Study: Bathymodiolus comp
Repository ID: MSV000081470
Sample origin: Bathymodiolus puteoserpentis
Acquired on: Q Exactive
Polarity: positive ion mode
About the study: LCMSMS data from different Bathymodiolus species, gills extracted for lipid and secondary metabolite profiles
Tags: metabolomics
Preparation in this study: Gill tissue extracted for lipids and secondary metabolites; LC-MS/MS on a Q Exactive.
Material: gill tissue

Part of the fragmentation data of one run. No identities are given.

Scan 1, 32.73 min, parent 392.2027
s [50-100%] | 149.0240
m [10-50%] | 57.0710, 71.0865, 150.0273, 345.2108
w [0-10%] | 89.0605, 167.0345, 317.1473, 346.2144, 363.2217

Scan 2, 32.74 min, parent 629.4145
s [50-100%] | 373.1741
m [10-50%] | 305.2483, 355.1630, 371.1747, 372.1777
w [0-10%] | 243.0370, 301.1430, 306.2513, 351.2289, 374.1771

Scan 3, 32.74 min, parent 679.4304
s [50-100%] | 373.1744
m [10-50%] | 305.2486, 347.2268, 348.2301, 355.1633, 371.1761, 372.1772
w [0-10%] | 243.0384, 351.2264, 374.1776

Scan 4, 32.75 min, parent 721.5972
s [50-100%] | 339.2871, 405.2973
w [0-10%] | 152.9920, 155.1454, 175.1602, 201.7971, 357.2114, 385.1857, 406.2992

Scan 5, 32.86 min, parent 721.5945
s [50-100%] | 405.2970
m [10-50%] | 339.2866, 357.2105
w [0-10%] | 81.0110, 90.9773, 104.1074, 114.8884, 321.1476, 369.1751, 406.3002

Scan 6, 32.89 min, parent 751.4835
s [50-100%] | 369.1767, 371.1925
m [10-50%] | 305.2484, 351.1655, 370.1805
w [0-10%] | 95.0860, 239.0417, 367.1605, 372.1966, 751.4846

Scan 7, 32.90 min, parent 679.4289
s [50-100%] | 373.1730
m [10-50%] | 136.0620, 305.2482, 347.2270, 348.2300, 355.1631, 371.1729, 372.1754
w [0-10%] | 81.0703, 351.2275

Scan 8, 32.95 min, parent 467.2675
s [50-100%] | 347.2253
m [10-50%] | 101.0600, 348.2289, 365.2360
w [0-10%] | 57.0707, 59.0500, 69.0704, 83.0859, 89.0602, 95.0859

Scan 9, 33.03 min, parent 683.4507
s [50-100%] | 301.1405
w [0-10%] | 59.0500, 104.1074, 135.0863, 144.1115, 176.1950, 177.9284, 248.0781, 317.1469, 369.1743

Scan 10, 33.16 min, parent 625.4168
s [50-100%] | 369.1768
m [10-50%] | 66.9906, 305.2468, 351.1641, 367.1609, 370.1798, 545.4012
w [0-10%] | 81.0705, 239.0419, 345.2085

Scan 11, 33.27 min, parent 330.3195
s [50-100%] | 268.2635, 269.2668
m [10-50%] | 98.9847
w [0-10%] | 176.9899, 258.8775, 270.2706, 284.8571, 301.8693, 302.8668, 330.3174

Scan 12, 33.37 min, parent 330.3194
s [50-100%] | 268.2634, 269.2667
m [10-50%] | 98.9845
w [0-10%] | 240.8664, 258.8773, 270.2704, 284.8571, 301.8703, 302.8671, 330.3201

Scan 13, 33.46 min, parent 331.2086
s [50-100%] | 269.2666, 331.2086
m [10-50%] | 98.9845, 258.8771, 268.2633, 270.2697, 302.8669
w [0-10%] | 176.9893, 240.8667, 284.8559

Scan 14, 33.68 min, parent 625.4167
s [50-100%] | 369.1764
m [10-50%] | 305.2471, 351.1651, 545.4003
w [0-10%] | 57.0707, 59.0499, 262.2539, 287.2372, 370.1805, 371.1742

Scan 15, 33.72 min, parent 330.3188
s [50-100%] | 268.2633, 269.2666
m [10-50%] | 98.9845
w [0-10%] | 85.0890, 258.8771, 270.2701, 284.8548, 301.8698, 302.8672, 330.3176

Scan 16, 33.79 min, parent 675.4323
s [50-100%] | 369.1767
m [10-50%] | 59.0499, 305.2477, 351.1659
w [0-10%] | 69.0707, 81.0702, 87.0453, 89.0603, 347.1645, 370.1776

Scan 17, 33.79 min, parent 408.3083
s [50-100%] | 81.0190, 250.1776
m [10-50%] | 94.0268, 136.0733, 150.0889, 164.1044, 178.1201, 206.1513
w [0-10%] | 101.0601, 108.0421

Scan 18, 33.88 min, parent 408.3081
s [50-100%] | 81.0191, 250.1776
m [10-50%] | 94.0268, 150.0888, 164.1048, 178.1202, 206.1515
w [0-10%] | 108.0423, 136.0734, 192.1357

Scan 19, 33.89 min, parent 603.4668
s [50-100%] | 339.2205
m [10-50%] | 321.2093, 345.1538, 347.1740, 357.2317
w [0-10%] | 340.2233, 346.1771, 348.1755, 349.1724, 365.1843

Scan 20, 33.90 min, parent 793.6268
s [50-100%] | 81.0190, 250.1773
m [10-50%] | 94.0267, 221.1753
w [0-10%] | 150.0895, 178.1208, 192.1360, 206.1519, 266.1722, 694.6926

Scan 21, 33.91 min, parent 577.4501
s [50-100%] | 339.2203
m [10-50%] | 67.0352, 184.0736, 321.2091, 357.2298
w [0-10%] | 104.1072, 319.1424, 340.2237, 349.1716, 497.2831

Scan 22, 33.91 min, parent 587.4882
s [50-100%] | 341.2534
m [10-50%] | 323.2430, 342.2555, 359.2640
w [0-10%] | 59.0499, 89.0601, 305.2331, 324.2464, 343.1622, 345.1743

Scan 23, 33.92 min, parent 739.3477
s [50-100%] | 345.1785, 347.1753, 349.1729, 739.3484
m [10-50%] | 343.1629, 345.2130, 346.1802, 348.1764, 365.1845
w [0-10%] | 557.0225

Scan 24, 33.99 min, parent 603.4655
s [50-100%] | 339.2203
m [10-50%] | 321.2094, 347.1737, 357.2307
w [0-10%] | 340.2233, 345.1601, 346.1841, 348.1750, 349.1732, 365.1836

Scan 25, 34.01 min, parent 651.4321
s [50-100%] | 369.1766
m [10-50%] | 305.2469, 351.1653
w [0-10%] | 59.0499, 287.2377, 345.1752, 345.2111, 367.1609, 370.1790, 651.4276

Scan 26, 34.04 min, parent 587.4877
s [50-100%] | 341.2535
m [10-50%] | 323.2428, 359.2639
w [0-10%] | 59.0499, 305.2285, 324.2464, 331.1624, 342.2555, 343.1609, 347.1612

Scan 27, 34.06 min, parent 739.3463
s [50-100%] | 343.1624, 345.1791, 347.1750, 349.1725, 739.3493
m [10-50%] | 345.2154, 346.1806, 348.1763, 367.1837
w [0-10%] | 279.2335

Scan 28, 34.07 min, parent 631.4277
s [50-100%] | 349.1736
m [10-50%] | 347.1588, 348.1775, 367.1844
w [0-10%] | 59.0502, 69.0708, 83.0864, 97.1020, 346.1606, 350.1773

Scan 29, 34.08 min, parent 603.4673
s [50-100%] | 339.2217
m [10-50%] | 321.2108, 345.1553, 347.1751, 357.2325
w [0-10%] | 322.2139, 340.2249, 346.1792, 348.1778, 365.1855

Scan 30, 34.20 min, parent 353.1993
s [50-100%] | 84.9602, 339.2203, 353.1993
m [10-50%] | 102.9706, 319.1423, 321.2090
w [0-10%] | 57.0707, 120.9810, 317.1252, 340.2238
